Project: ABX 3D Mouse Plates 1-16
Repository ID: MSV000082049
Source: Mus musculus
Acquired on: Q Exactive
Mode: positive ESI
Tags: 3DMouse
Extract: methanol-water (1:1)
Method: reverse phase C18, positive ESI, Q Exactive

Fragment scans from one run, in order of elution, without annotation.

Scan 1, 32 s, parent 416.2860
69.0703: 4
70.0655: 28
72.0811: 50
74.0602: 4
84.0445: 8
84.0810: 42
86.0966: 100
102.0551: 5
110.0714: 29
116.0708: 7
129.1023: 82
130.0864: 34
130.1061: 5
143.1181: 20
147.1129: 53
157.0975: 8
171.1134: 12
175.1192: 11
185.1658: 6
187.1082: 5
204.1350: 5
244.1671: 4
246.1813: 13
260.1972: 12
288.2043: 5
416.2897: 59

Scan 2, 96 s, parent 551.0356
70.0654: 4
99.0216: 3
238.0382: 3
238.2580: 4
257.8804: 4
264.0182: 86
279.1324: 4
282.0287: 100
320.7983: 4
361.9878: 4
453.0615: 64
454.0636: 5
471.0731: 5
481.6819: 4
481.7668: 4

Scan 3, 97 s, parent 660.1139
238.0387: 10
246.0087: 4
256.0495: 6
264.0182: 94
265.0219: 5
282.0287: 100
283.0319: 5
453.0612: 80
454.0640: 10
471.0737: 4

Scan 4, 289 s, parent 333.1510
72.9373: 4
81.0701: 2
90.9480: 6
91.0546: 2
93.0698: 4
108.9582: 2
134.9889: 3
164.9994: 3
165.9711: 2
187.0060: 3
189.0357: 3
200.0283: 2
201.0358: 10
203.0513: 8
213.0361: 4
215.0523: 10
227.0518: 5
275.0742: 4
279.0831: 4
281.0992: 18
283.1143: 32
285.1294: 4
329.1198: 16
331.1357: 76
333.1511: 100

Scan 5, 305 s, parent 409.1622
70.0656: 7
70.0700: 3
72.0810: 5
86.0967: 8
149.0965: 3
199.1225: 3
223.8072: 3
409.1625: 100

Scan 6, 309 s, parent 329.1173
70.0655: 4
89.9262: 3
144.1478: 3
180.1019: 6
196.0662: 4
222.0442: 40
224.0595: 14
240.0547: 100
258.0651: 7
268.2013: 3
298.1302: 15
329.1183: 24

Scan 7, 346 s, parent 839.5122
70.0655: 4
72.0810: 3
86.0966: 20
120.0806: 3
357.2790: 4
409.1820: 20
410.1943: 10
411.1984: 100
412.2021: 12
425.1781: 5
427.1945: 17
428.2040: 11
429.2091: 78
430.2126: 5
445.2055: 13
446.2077: 15
447.2097: 12
465.2227: 5

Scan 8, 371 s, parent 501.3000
57.0704: 5
64.0851: 4
70.0653: 4
86.0965: 15
88.0393: 9
104.1072: 6
120.0805: 4
315.2816: 6
424.1795: 8
462.4903: 4
501.3031: 100

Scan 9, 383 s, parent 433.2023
136.9313: 12
154.9417: 36
172.9523: 88
190.9628: 29
192.9573: 8
198.9678: 4
210.9679: 15
211.9758: 3
212.9831: 6
228.9784: 8
415.1906: 12
433.2029: 100

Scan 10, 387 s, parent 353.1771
81.0702: 2
237.0567: 6
331.1348: 8
333.1510: 34
334.1569: 5
335.1667: 76
336.1699: 9
351.1620: 4
353.1777: 100

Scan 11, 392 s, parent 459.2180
136.9314: 9
154.9418: 42
172.9524: 95
190.9628: 29
192.9574: 3
210.9685: 11
212.9833: 5
228.9794: 9
403.1932: 3
441.2079: 38
442.2107: 3
459.2185: 100

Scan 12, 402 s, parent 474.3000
86.0963: 9
139.0239: 27
152.0318: 81
176.9926: 41
184.0040: 14
201.0067: 9
363.7428: 7
431.2545: 100
431.3093: 10
432.2590: 10
474.2954: 27

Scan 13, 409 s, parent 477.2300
98.9842: 7
136.9317: 10
136.9998: 9
154.9418: 42
155.0109: 13
172.9524: 100
190.9631: 23
192.9581: 6
210.9680: 42
228.9786: 50
246.9891: 6
340.2935: 5
341.2359: 7
421.2028: 8
459.2161: 15
477.2296: 95

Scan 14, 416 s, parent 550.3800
86.0968: 21
104.1069: 32
125.0001: 3
184.0736: 100

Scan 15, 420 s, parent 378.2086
69.0705: 5
72.9373: 6
77.9678: 6
78.0499: 6
269.0840: 8
333.1513: 9
335.1667: 40
337.1827: 100
338.1850: 9
353.1786: 10
355.1938: 60
378.2074: 11

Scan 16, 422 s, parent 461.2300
75.0530: 3
81.0704: 3
136.9314: 15
154.9418: 29
155.0638: 3
163.8251: 3
172.9523: 100
190.9637: 33
192.9565: 5
210.9684: 14
228.9782: 6
422.1049: 4
443.2233: 23
461.2353: 98

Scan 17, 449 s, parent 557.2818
57.0704: 10
155.0104: 10
175.9442: 7
183.9485: 7
198.9743: 100
247.9922: 7
323.2069: 8
421.8452: 9
465.2375: 58

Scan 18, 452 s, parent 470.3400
213.0890: 4
321.2765: 59
322.2805: 5
470.3369: 100

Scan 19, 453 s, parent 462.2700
81.0702: 9
148.9975: 7
150.8049: 7
184.9299: 8
202.9404: 14
295.1692: 7
312.8727: 8
313.2128: 36
327.8143: 8
462.2731: 100

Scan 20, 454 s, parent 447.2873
98.9842: 32
136.0760: 8
151.0752: 12
155.0105: 80
165.0549: 5
168.9573: 8
183.0418: 100
184.0733: 30
186.9680: 40
204.9783: 14
430.3441: 9

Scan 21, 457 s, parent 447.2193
98.9842: 36
155.0105: 80
168.9571: 3
183.0419: 100
184.0732: 18
186.9679: 15

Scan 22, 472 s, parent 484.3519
321.2764: 46
322.2805: 5
484.3524: 100

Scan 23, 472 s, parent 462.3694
59.8909: 5
81.0703: 7
142.9104: 5
162.8340: 5
164.0834: 30
165.0913: 100
166.0941: 7
201.1400: 7
205.1224: 9
228.7636: 5
345.9233: 6
426.3463: 10
444.3632: 40
460.3575: 6

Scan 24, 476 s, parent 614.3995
72.9374: 6
86.0966: 4
90.9480: 6
151.9763: 4
165.9712: 8
247.3126: 4
275.0730: 7
277.0902: 19
278.0957: 9
283.0316: 9
332.1436: 9
334.1590: 100
335.1629: 10
340.9119: 6

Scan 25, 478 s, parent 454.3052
62.9818: 1
113.0003: 1
158.0342: 13
160.0494: 1
179.8417: 1
199.0741: 1
293.0569: 1
319.2604: 17
323.3657: 1
391.2441: 1
454.3054: 100

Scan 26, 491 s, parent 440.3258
57.0702: 1
75.0443: 1
98.0754: 1
111.1166: 1
113.0000: 3
158.0339: 20
159.0369: 1
160.0491: 1
305.2809: 10
306.2848: 1
317.3926: 1
440.3264: 100

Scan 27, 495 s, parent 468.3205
62.9822: 1
75.0443: 1
113.0000: 4
172.0496: 9
173.0573: 2
184.0734: 7
213.0881: 3
319.2608: 20
320.2656: 2
468.3210: 100

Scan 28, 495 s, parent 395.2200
116.9719: 36
116.9845: 27
131.0002: 23
140.0005: 8
143.0002: 14
145.0157: 23
153.0207: 7
155.0362: 6
156.9795: 6
157.0157: 16
158.9951: 27
159.1177: 6
167.0365: 13
169.0517: 5
170.9952: 19
173.0108: 53
174.9900: 65
177.0056: 43
181.0519: 17
185.0109: 20
185.0468: 6
187.0263: 21
189.0057: 75
191.0210: 17
195.0679: 13
199.0267: 17
203.0213: 22
209.0835: 16
213.0422: 8
217.0370: 7
313.1667: 36
330.1814: 8
331.1774: 100
332.1814: 11
349.1888: 62
367.2004: 13

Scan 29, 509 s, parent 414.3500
69.0702: 4
81.0700: 5
95.0855: 4
150.0676: 23
151.0755: 100
152.0833: 7
164.0836: 3
165.0914: 7
177.0907: 7
189.0910: 4
191.1068: 32
205.1223: 9
414.3490: 53

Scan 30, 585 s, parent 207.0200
115.9641: 100
116.9724: 6
133.9747: 38
156.9905: 3
165.9912: 6
184.0017: 12

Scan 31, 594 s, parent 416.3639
91.9297: 6
150.0677: 32
151.0754: 100
152.0801: 4
177.0910: 20
178.8966: 4
183.0636: 5
191.1065: 24
205.1225: 7
343.8509: 4
396.2536: 4
416.3651: 68

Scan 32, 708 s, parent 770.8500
90.9768: 47
158.9643: 51
226.9518: 100
294.9390: 4
362.9263: 12
430.9156: 4

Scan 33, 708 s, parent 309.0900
90.9768: 24
227.0359: 12
228.0192: 7
229.0143: 12
251.0371: 3
268.0620: 100
269.0642: 4
309.0883: 7

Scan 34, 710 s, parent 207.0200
115.9641: 100
116.9719: 5
133.9747: 38
156.9909: 4
165.9911: 7
184.0017: 12

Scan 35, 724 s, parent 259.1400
55.9349: 14
72.9375: 8
84.9598: 5
136.9538: 4
143.0114: 4
147.0065: 4
157.0269: 3
173.0338: 18
173.0581: 5
175.0381: 5
179.8809: 3
180.8885: 44
183.0424: 18
185.0335: 8
185.0585: 68
195.8755: 13
197.8908: 100
198.8972: 9
201.0536: 12
208.8833: 42
213.8861: 40
215.9017: 70
223.8708: 15
226.8940: 49
228.1013: 4
231.8984: 4
235.8702: 15
236.8780: 33
241.8810: 25
253.8807: 100
254.8883: 27
257.1272: 16
259.1427: 37

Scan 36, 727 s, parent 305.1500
84.0810: 4
84.9599: 7
173.0328: 4
173.0587: 3
183.0426: 7
185.0585: 34
208.8833: 5
226.8936: 3
253.8810: 10
257.1273: 20
259.1154: 4
259.1426: 100
260.1456: 7
264.8721: 9
276.1572: 4

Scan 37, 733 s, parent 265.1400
73.0335: 3
84.9598: 4
150.9841: 6
187.0295: 4
189.0449: 16
191.0609: 30
203.0602: 15
208.8826: 21
218.0710: 5
220.0874: 3
226.8943: 26
230.0715: 4
232.0869: 35
234.1027: 100
236.8772: 4
237.9081: 5
254.8883: 6
259.0988: 12
261.1133: 36
263.1288: 82
